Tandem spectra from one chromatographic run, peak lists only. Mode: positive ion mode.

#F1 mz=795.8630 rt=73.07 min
664.7324 100
646.7223 6
352.3934 14
132.1382 16

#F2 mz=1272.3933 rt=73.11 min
665.7365 100
664.7325 89
637.7057 45
636.7021 42
609.6741 84
608.6700 93
353.3986 2
352.3939 7
296.3311 3

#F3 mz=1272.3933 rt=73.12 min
667.1036 2
665.9968 100
665.0033 96
637.9739 39
636.9628 42
609.9492 75
608.9293 91

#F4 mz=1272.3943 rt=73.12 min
664.7325 100
646.7224 9
636.7018 42
618.6906 3
608.6702 93
590.6597 6
356.3886 3
352.3935 32
324.3621 4
296.3311 10

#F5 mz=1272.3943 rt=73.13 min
665.7397 5
664.9858 100
636.9850 38
610.1248 3
608.9469 86

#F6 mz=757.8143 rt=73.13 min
740.0446 100
701.9780 10
687.9579 11
673.9728 11
659.9312 6
645.8452 12
632.0175 11
617.9139 7
603.9001 9
589.8295 9
575.8075 11
561.8798 8
547.7530 7
533.8170 7
519.7802 9
516.7499 9
503.0995 5
491.6702 7
477.7419 10
463.7169 7
421.7055 6
281.2449 5

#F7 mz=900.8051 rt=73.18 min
883.1837 9
882.2272 6
665.5951 4
664.9351 100

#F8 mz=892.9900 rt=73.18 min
873.1959 59
837.7181 100
731.2052 44
713.5355 48
536.2158 43
501.5179 49
372.3654 39
353.3932 51
351.8901 47
324.3613 73
297.3326 48
296.3300 50
285.1183 53
193.0634 39
125.0958 48
113.9883 37
101.0571 44
97.1011 68
95.0854 48

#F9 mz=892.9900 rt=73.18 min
876.1759 10
875.1769 100
858.2213 13
857.2239 10
840.1445 2
838.1155 6
593.8895 2
592.8792 2
591.8866 4

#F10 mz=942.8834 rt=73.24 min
926.1678 34
925.2689 100
924.2563 59
915.3533 8
911.2375 7
907.3510 9
906.3245 7
899.3259 4
898.3594 9
887.1616 20
886.1454 36
885.2319 6
884.2902 8
883.2627 8
815.1807 4
685.8933 11
684.9681 9
665.0917 4
659.8741 4
658.9545 7
657.8771 10
643.8701 6

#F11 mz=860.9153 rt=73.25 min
844.1246 56
843.1665 100
842.3217 22
831.2695 5
829.0117 6
826.1567 36
825.1357 8
818.9517 5
813.8219 4
805.1403 6
803.1742 12
800.8252 7
748.0378 13
667.0076 10
594.7791 7
592.9305 16
590.9369 5
566.7582 13
561.8812 10
538.7314 6
537.8869 5
536.8267 6

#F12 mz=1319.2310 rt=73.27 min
1302.7076 100
1293.0056 41
1290.6216 19
1276.2628 16
1261.6534 26
1204.7340 44
1200.6440 72
1146.9949 22
1048.3993 25
965.5083 28
910.1481 34
873.2446 23
868.1012 24
758.8908 41
737.1922 85
736.1583 20
733.9528 33
712.8613 15
710.0640 88
708.7592 15
665.9843 27
598.9308 26

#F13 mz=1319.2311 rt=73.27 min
1300.6776 38
1294.3206 24
1282.6608 20
1276.6261 26
1246.5154 20
1211.3340 19
1134.4918 48
1119.3964 24
957.1947 19
834.9739 20
759.7662 59
736.8418 24
717.0381 44
714.3066 88
710.8082 34
708.9427 100
686.6440 36
681.9087 35
680.9529 26
678.9335 40
668.3763 49
666.0750 48

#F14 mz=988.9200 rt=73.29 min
972.1714 32
971.2130 32
970.3452 3
717.9136 6
716.9127 11
716.0156 5
714.9159 3
689.8503 56
688.8668 100
687.8813 37
661.8110 10
660.8459 16
659.8821 9
633.7794 7
632.8060 13
631.7773 6
605.7587 24
604.7611 49
603.7909 26
577.7744 5
576.7493 6
575.8208 5

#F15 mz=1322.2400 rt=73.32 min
1305.8673 12
1304.7800 32
1303.6407 11
1292.0133 13
1238.3456 10
1206.5581 10
1199.5142 9
1072.0950 16
1069.8698 12
1007.0593 9
839.4504 8
780.2483 14
745.2437 8
737.9578 99
736.9984 100
735.9147 45
734.9076 30
710.0239 11
709.0173 22
678.8552 9
667.1623 8
372.6971 7

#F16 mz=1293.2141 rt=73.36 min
1276.7042 56
1234.4948 9
1222.0836 8
1206.4458 9
1168.7267 20
1153.5869 15
1148.7074 26
1132.4900 11
1119.7190 19
1110.4893 11
1082.4082 18
1042.1409 23
986.2371 15
759.9335 17
737.0597 10
710.9081 7
709.9204 96
708.8859 100
707.8237 12
697.4714 9
681.9715 31
680.8507 30

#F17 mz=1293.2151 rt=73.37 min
1276.7836 12
1275.7144 36
1263.0281 12
1257.7119 14
1248.6920 13
1233.6149 18
1224.2904 13
1218.6344 13
1215.6946 15
1194.5721 11
1130.6543 10
1064.7627 15
1051.3723 11
955.2427 13
786.1128 10
711.2580 15
708.9531 100
707.0302 15
683.8361 11
680.9117 36
652.7970 27
647.0625 13

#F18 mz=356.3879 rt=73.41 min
301.1006 43
296.3503 81
191.0068 15
189.1728 32
187.0198 20
176.9322 77
172.1777 17
154.8280 66
103.0951 58
86.9932 100
83.0577 23

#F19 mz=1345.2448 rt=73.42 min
1341.6510 9
1328.7115 30
1327.7025 12
1317.9847 18
1300.7463 8
1293.1664 6
1287.5732 8
1270.9644 8
1262.1531 7
1201.6935 8
1137.4929 8
1022.4584 8
1012.3657 7
954.2953 6
785.8462 100
784.9445 86
759.7542 10
758.9876 8
728.8804 6
726.8090 8
680.0221 14
666.1222 21

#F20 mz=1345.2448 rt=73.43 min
1327.4922 34
1301.0463 6
1285.8552 8
1257.9175 6
1198.9906 5
1106.3268 7
1022.0823 6
1017.4875 6
983.5603 8
819.9323 8
784.8899 100
783.8291 8
768.1583 6
743.0409 7
732.9819 10
681.0930 22
680.2040 27
679.0433 10
667.0753 19
666.0088 39
665.0249 8
609.7037 5

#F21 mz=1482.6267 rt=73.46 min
819.9075 100
818.9047 97
665.7355 9
664.7323 12
562.6285 2

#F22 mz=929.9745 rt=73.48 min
785.6880 49
733.6716 58
495.5138 57
466.5156 55
355.1168 53
335.7262 58
246.2907 48
203.8216 52
184.0723 68
123.1169 56
122.8446 38
109.1013 78
103.8497 49
95.0856 100

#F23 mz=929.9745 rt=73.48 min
914.2217 2
913.2186 100
912.3147 56
911.3724 13
901.3047 3
899.2566 2
898.3534 4
896.2823 5
895.2648 9
894.2906 11
884.3553 2
874.0844 5
869.9119 2
854.3098 2
658.1441 2
632.9919 2
630.8861 4
618.9264 4
617.9917 3
607.0159 2

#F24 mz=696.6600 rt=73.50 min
624.8132 100
533.5797 97
451.6644 90
390.7088 71
386.9575 100
354.2233 96
341.0464 79
219.1773 83
217.2006 81
215.0294 83
180.1155 79
178.1883 76
177.8646 86
160.1698 83
111.8982 89

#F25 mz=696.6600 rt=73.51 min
679.6784 25
678.7676 100
660.8474 13
651.3668 6
636.6324 7
635.7557 13
622.8278 4
620.7843 6
607.8170 6
606.7164 5
594.7312 6
592.8673 5
551.7859 5
551.1609 5
549.8162 12
522.7646 8
521.8251 15
520.7634 5
508.9899 8
429.4141 5
426.6582 8
408.6952 5

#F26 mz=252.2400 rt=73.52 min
154.1859 3
153.2007 100

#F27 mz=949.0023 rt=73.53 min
932.1740 25
931.2452 28
930.3033 11
914.3121 12
896.2136 8
878.1437 5
703.8893 7
689.8922 12
677.8809 10
675.8558 100
663.8956 4
661.7795 22
649.8479 56
648.7695 5
647.8009 82
605.7258 9
579.8370 23
577.7301 19
565.7426 16
563.8605 5
551.7053 43
537.7392 9

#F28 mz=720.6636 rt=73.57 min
664.7148 20
531.6307 15
496.7529 15
423.1924 13
403.7625 18
384.4188 44
369.3535 31
356.3885 41
356.1727 14
338.3748 24
287.2161 14
184.0731 100
181.0509 14
97.9274 14
91.8750 13

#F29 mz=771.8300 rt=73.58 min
755.0524 8
754.0540 100
745.1578 9
716.0037 10
702.0736 7
688.0620 8
673.9839 8
659.9298 9
645.9969 8
631.9348 8
617.9899 8
603.8203 7
589.9602 9
561.7411 11
547.9090 7
533.7170 7
505.7958 8
502.7378 11
477.6794 9
475.7349 10
474.7232 11
435.6713 9

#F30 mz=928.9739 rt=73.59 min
912.2468 100
911.2783 84
910.3220 27
897.2659 8
896.5775 3
895.7747 3
894.2897 21
893.3063 8
892.2975 3
887.2728 3
883.2610 7
876.3254 3
873.1775 27
872.1257 16
871.2485 6
869.2516 6
868.3723 3
786.2354 3
785.2118 5
629.9048 4
617.8989 4
603.6458 4

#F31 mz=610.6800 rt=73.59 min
610.6793 100
592.6674 20
591.6641 84
357.3922 10
356.3886 6
354.4004 10
353.3976 85
352.3941 55
339.3819 4
338.3782 3
325.3663 5
324.3627 3
301.3296 8
300.3261 8
298.3382 8
297.3348 76
296.3315 71
283.3192 3
282.3158 3

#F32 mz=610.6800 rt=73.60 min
592.9543 18
591.9780 100
355.1235 7

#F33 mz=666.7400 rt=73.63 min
649.0250 14
648.0407 100

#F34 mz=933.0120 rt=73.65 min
916.2366 100
915.2590 77
914.3206 22
898.2714 73
897.3151 7
880.1707 20
878.1333 10
877.1339 4
875.3507 7
873.1622 5
872.2466 6
870.2339 10
858.3424 5
857.2020 6
634.1807 3
633.3979 6
631.9582 3
606.8484 5
605.8779 4
592.9713 4
578.9476 5
217.1720 7

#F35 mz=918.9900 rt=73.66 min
902.2224 85
901.2692 47
900.3049 16
887.2356 4
885.2190 4
884.2294 100
883.3463 11
866.2805 13
863.3030 4
859.2260 4
651.9880 4
651.0023 8
645.9736 8
619.8531 5
606.9324 3
595.8961 3
594.9738 9
593.9009 4
592.9069 3
591.9211 5
590.8453 4
563.7587 9

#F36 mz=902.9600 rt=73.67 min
886.1602 39
885.2010 37
884.1920 10
873.1628 3
871.2318 3
868.1854 13
867.3074 6
866.1967 3
847.2299 4
845.2709 2
843.0300 3
815.1566 4
790.1503 6
789.1990 5
667.8564 4
666.9597 100
665.9724 40
664.9863 7
646.9686 3
603.7249 25
578.7975 3
564.6903 3

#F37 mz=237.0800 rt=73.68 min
237.0831 11
195.0361 100
134.9786 4
116.9681 36

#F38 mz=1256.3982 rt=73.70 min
1239.5122 12
1238.6324 59
1224.5317 10
1222.6096 7
1221.4219 11
1211.6846 7
1200.5222 19
1198.5753 16
1196.5502 30
1182.4987 24
1124.5082 11
1118.4689 10
1065.0099 8
723.9908 8
696.8300 12
695.8721 75
694.9259 100
669.8473 13
667.9750 8
653.8104 16
652.7875 18
547.7848 7

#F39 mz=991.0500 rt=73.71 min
974.2190 94
973.3639 68
956.2944 18
935.2355 35
735.0586 17
717.9530 100
716.9353 68
691.8842 91
690.8859 91
689.9075 83
688.8779 39
663.9340 26
662.9727 14
635.8534 26
634.8634 35
607.7421 46
606.7521 56
605.8089 26
592.8821 29
579.7829 71
578.7099 86
577.7153 25

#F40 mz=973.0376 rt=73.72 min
956.3040 46
955.3281 100
954.3340 35
944.2904 6
941.2745 5
939.3684 6
938.3876 16
937.3501 13
917.2705 15
916.2273 38
915.4382 16
914.3442 7
913.2396 9
901.3527 4
716.8982 7
715.8873 5
689.0002 5
675.9726 4
673.9143 5
671.8536 8
664.9844 5
647.9666 5

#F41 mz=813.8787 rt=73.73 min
797.0026 6
796.0750 100
758.0525 10
756.0043 18
744.1080 9
730.0282 7
716.1217 7
702.0708 8
687.9475 10
673.9204 9
659.9712 8
645.9856 8
631.9499 8
617.8163 8
603.8258 12
589.8551 8
575.8918 8
561.8253 9
547.8221 9
519.7054 7
505.7184 8
184.1337 8

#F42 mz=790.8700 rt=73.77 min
774.0425 55
772.9873 50
756.1246 2
730.9795 4
605.7965 21
593.8543 5
592.8969 100
535.8640 4
534.7943 8
426.6512 3

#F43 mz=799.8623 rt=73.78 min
782.0815 100
744.0757 7
730.1300 8
716.0679 8
702.1211 7
688.0090 14
674.0554 11
669.0676 24
668.0548 13
660.0333 7
645.9583 14
632.0187 13
617.8912 9
603.8658 10
589.9330 6
575.8746 8
561.8446 12
547.8834 11
491.8100 8
477.6808 6
463.7397 9
435.7179 6

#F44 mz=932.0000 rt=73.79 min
915.9034 7
915.1931 97
914.2598 100
913.2650 32
901.1494 4
900.2145 4
898.2592 4
897.2701 49
896.2906 11
887.1816 4
879.3180 5
876.1997 8
875.2018 6
874.2529 5
872.2281 6
871.1703 6
648.0096 6
646.1241 4
634.9624 4
606.8060 7
604.9626 6
564.8318 4

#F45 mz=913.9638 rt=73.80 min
897.1761 9
896.1823 100
895.1997 20
882.2159 4
878.1759 16
872.2430 5
871.1559 2
868.3065 2
858.2363 7
856.1721 8
855.1580 4
854.2251 4
840.2177 2
830.2089 2
590.7840 2

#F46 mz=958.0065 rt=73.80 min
941.2842 29
940.3378 100
939.3119 32
930.5264 3
928.3635 3
926.4858 4
925.3794 3
923.2811 6
922.3658 13
921.3684 4
916.2736 4
913.4006 3
912.3130 2
902.2745 3
901.3195 4
900.3840 4
899.2048 2
898.1901 6
884.3668 2
883.2971 2
881.1768 3
869.2766 3

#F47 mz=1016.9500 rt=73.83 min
1000.1849 67
999.4178 14
998.3730 5
982.0421 7
745.9926 7
717.8679 100
716.8940 72
715.9193 23
690.8681 5
689.8394 51
688.8618 36
687.8352 18
661.7766 29
660.8186 31
659.8176 8
633.7857 11
632.7841 11
631.7507 4
605.7477 34
604.7360 38
603.7322 15
577.7297 4

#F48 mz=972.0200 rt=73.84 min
955.2637 70
954.2471 100
953.2290 44
944.3729 4
938.3831 9
937.3442 11
936.2596 15
935.3132 4
926.3280 5
916.1816 25
915.1729 31
914.3174 9
913.3568 5
912.1660 8
911.2905 4
715.9531 24
689.8787 18
687.9366 10
646.9292 5
605.8635 5
603.6343 7
577.8010 4

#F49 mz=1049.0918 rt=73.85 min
1049.0883 70
1045.0480 3
1034.0381 2
992.8978 50
974.7483 3
936.8371 100
935.8381 13
880.7765 9
629.5220 6
585.0452 2
550.0050 2
452.0419 2
369.7412 2
358.9920 2
291.0385 2
242.0177 2
131.0701 10
123.1175 3
113.0596 5
109.1005 3
107.0663 2
95.0858 3

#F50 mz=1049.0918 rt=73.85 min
1031.3269 11
1030.3925 2
994.3186 3
993.2286 100
992.3694 13
966.3815 3
937.1382 11

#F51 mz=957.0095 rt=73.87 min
940.2909 43
939.3136 100
938.3647 28
937.6790 4
925.2870 5
922.3376 9
921.3242 15
920.0984 5
915.3906 3
913.3235 3
912.1696 3
911.2588 3
901.2117 8
900.2620 4
899.3213 6
898.4030 3
897.3177 8
896.3458 3
884.2957 2
883.2360 4
689.0049 2
632.7026 4

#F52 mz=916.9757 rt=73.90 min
900.1744 32
899.3342 13
898.3014 4
882.1776 100
881.1998 5
864.1613 11
843.1895 3
650.8997 5
594.8279 8

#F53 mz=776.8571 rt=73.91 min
776.8604 82
758.8514 13
356.3885 10
328.3560 4
300.3260 100
296.3311 29
282.3156 12
272.2949 47
268.3001 13
254.2838 4
244.2641 2
216.2319 7
111.1172 3
97.1010 5

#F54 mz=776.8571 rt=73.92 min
760.0923 100
759.1255 42
758.2430 5
730.9744 3
716.8845 3
595.0097 2

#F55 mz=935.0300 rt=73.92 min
916.9403 66
915.9886 70
879.7745 100
848.9231 46
706.7363 53
430.4117 39
366.3346 38
344.2137 40
306.8290 36
283.1568 39
222.2184 39
176.1266 43
170.9614 38
143.1073 87
127.8600 43
125.1325 66
125.0958 53
123.1176 43
111.1167 60
109.1014 78
97.1013 53
95.0850 61

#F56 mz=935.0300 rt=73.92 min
918.2047 12
917.2539 100
916.3477 9
900.2048 13
899.3041 9
882.2500 3
880.0242 8

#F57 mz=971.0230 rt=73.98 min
954.9760 4
954.2642 100
953.2963 49
952.2952 16
939.3057 3
938.2412 2
936.3947 10
935.2656 3
929.1504 3
925.3983 3
918.4180 2
915.2780 10
914.2393 7
913.3336 4
911.1338 4
687.8610 11
686.8441 2

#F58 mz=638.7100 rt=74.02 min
620.9509 21
619.9756 100

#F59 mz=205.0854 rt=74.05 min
202.0132 2
188.1971 9
187.1688 40
177.2256 37
171.1663 7
168.8708 9
148.9643 100
145.1364 6
136.9586 7
135.1152 6
121.9446 4
121.1468 6

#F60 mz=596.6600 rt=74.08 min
579.7385 21
578.8199 98
577.8494 100
466.7190 10
442.7660 22
441.7460 23
400.6779 14
359.9003 11

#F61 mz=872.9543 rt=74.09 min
856.2141 49
855.2300 100
854.1998 11
845.2708 4
841.3387 8
838.2073 22
837.1053 9
831.1454 9
829.3960 3
823.2216 4
817.1396 9
816.1736 6
815.1212 15
789.1023 3
775.1642 8
687.7839 13
636.9664 34
616.9643 5
588.8986 8
573.8657 4
560.8824 5
548.8240 3

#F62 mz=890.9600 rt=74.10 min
872.9517 21
818.8387 13
783.7154 14
555.8975 15
526.4401 14
377.1204 13
371.9229 12
356.3835 18
347.9063 13
338.9340 13
318.8865 14
300.3243 27
298.3195 13
281.1206 14
259.2063 100
201.1270 73
181.0183 12
176.8931 12
173.0955 18
101.9072 15

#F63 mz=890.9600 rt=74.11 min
874.1899 100
873.1973 13
872.2814 6
859.2306 3
856.2437 5
838.2698 3
201.2111 3

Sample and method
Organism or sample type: Homo sapiens
Instrument: LTQ Orbitrap Velos
Material: primary human airway epithelial cells
Time: 48 h
Method: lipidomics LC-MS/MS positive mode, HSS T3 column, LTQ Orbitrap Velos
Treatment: mock infection
Study: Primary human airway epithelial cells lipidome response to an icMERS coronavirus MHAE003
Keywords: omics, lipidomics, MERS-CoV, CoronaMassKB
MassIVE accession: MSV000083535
